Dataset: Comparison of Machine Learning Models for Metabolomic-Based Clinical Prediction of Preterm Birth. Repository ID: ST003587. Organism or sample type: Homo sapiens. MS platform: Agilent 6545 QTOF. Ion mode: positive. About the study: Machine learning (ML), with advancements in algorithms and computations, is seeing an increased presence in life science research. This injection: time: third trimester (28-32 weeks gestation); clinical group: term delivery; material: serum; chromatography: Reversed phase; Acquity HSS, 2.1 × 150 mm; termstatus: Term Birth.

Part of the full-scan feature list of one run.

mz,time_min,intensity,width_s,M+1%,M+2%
145.954,12.61,2.8e3,24,-,-
140.995,12.61,2.6e3,23,-,-
126.967,12.61,1.6e3,24,-,-
84.945,12.61,1.0e3,19,-,-
99.968,12.63,3.7e3,24,-,-
141.983,12.63,1.2e3,10,-,-
69.994,12.64,2.2e3,12,-,-
85.941,12.64,1.5e3,25,-,-
114.956,12.65,1.4e3,24,-,-
376.317,12.65,4.2e3,4,20,-
142.991,12.65,1.3e3,23,-,-
243.884,12.66,2.3e3,23,17,-
457.348,12.66,9.7e2,7,-,-
284.910,12.67,1.8e3,10,-,-
387.181,12.70,9.5e2,3,-,-
487.338,12.74,1.6e3,3,33,-
561.411,12.75,2.1e3,6,-,-
296.293,12.76,1.5e3,5,-,-
552.633,12.76,1.9e3,14,-,-
460.267,12.80,1.4e3,23,-,-
103.955,12.81,4.4e3,27,-,-
502.387,12.85,1.2e3,4,44,-
469.387,12.90,4.0e3,4,28,-
514.444,12.90,1.8e3,5,31,-
610.181,12.93,1.1e3,9,-,-
584.486,12.95,1.2e3,2,31,-
554.174,12.95,1.7e3,2,42,34
559.129,12.95,1.3e3,2,44,-
521.418,12.96,1.9e3,7,-,-
513.351,12.96,6.2e3,3,26,-
535.333,12.96,1.2e3,7,30,-
591.385,12.97,2.4e3,6,35,-
605.375,12.97,1.7e3,3,28,-
303.153,12.97,1.2e3,4,-,-
581.375,12.97,1.0e3,3,-,-
537.411,12.97,6.4e3,3,26,-
559.393,12.97,2.8e3,4,31,-
541.384,12.97,1.9e3,5,41,-
543.399,12.97,1.5e3,5,33,-
511.335,12.97,1.2e3,5,28,-
613.441,12.98,1.1e3,7,45,-
90.976,12.98,3.9e3,5,-,-
607.390,12.99,4.0e3,3,30,9
489.353,12.99,3.0e3,5,30,-
401.135,12.99,1.9e3,4,29,-
537.350,12.99,1.1e3,5,34,-
158.963,13.00,3.3e3,16,-,-
226.951,13.01,6.3e3,8,-,-
515.368,13.01,3.1e3,5,29,-
140.068,13.01,2.2e3,7,-,-
437.191,13.01,1.9e3,8,-,-
449.140,13.01,1.7e3,6,-,-
107.966,13.01,9.8e2,27,-,-
517.383,13.02,1.1e3,6,-,-
493.325,13.02,1.2e3,6,-,-
243.941,13.02,1.2e3,80,-,-
539.366,13.02,1.1e3,6,-,-
461.285,13.03,9.7e2,3,-,-
294.937,13.05,1.0e3,109,-,-
406.328,13.06,4.8e3,8,22,-
98.961,13.08,3.7e3,4,-,-
143.959,13.08,3.4e3,4,-,-
90.507,13.08,2.3e3,3,-,-
99.968,13.08,2.1e3,3,-,-
145.954,13.08,1.6e3,4,-,-
140.995,13.08,1.3e3,4,-,-
469.387,13.08,1.2e3,5,39,-
514.444,13.08,1.1e3,3,35,-
139.987,13.08,1.1e3,5,-,-
100.956,13.09,1.2e3,4,-,-
513.351,13.12,5.7e3,4,-,-
489.353,13.12,1.5e3,4,32,-
535.333,13.12,1.1e3,5,-,-
618.476,13.12,9.6e2,4,37,-
615.458,13.13,2.7e3,4,38,-
90.976,13.13,2.3e3,5,-,-
140.068,13.13,2.2e3,6,-,-
427.151,13.13,9.9e2,3,-,-
535.395,13.14,4.2e3,3,27,-
589.442,13.14,3.2e3,3,33,11
617.473,13.14,3.0e3,5,-,-
557.377,13.14,1.7e3,3,38,-
637.439,13.14,9.7e2,4,-,-
517.384,13.14,1.4e3,8,36,-
463.373,13.14,1.1e3,3,-,-
611.424,13.14,1.1e3,4,44,-
558.471,13.15,1.3e3,4,32,-
639.455,13.15,1.3e3,5,-,-
607.390,13.16,3.8e3,3,29,8
339.181,13.18,3.8e3,9,16,34
407.169,13.18,1.6e3,9,22,48
122.096,13.39,1.4e3,96,-,-
409.234,13.49,2.0e3,4,18,45
105.953,13.51,2.1e3,98,-,-
638.214,13.66,5.4e3,39,-,-
639.214,13.70,2.9e3,38,64,-
483.306,13.70,1.2e3,4,33,-
614.179,13.71,1.3e3,40,-,-
103.955,13.78,5.4e3,98,-,-
430.912,13.79,9.7e2,80,-,-
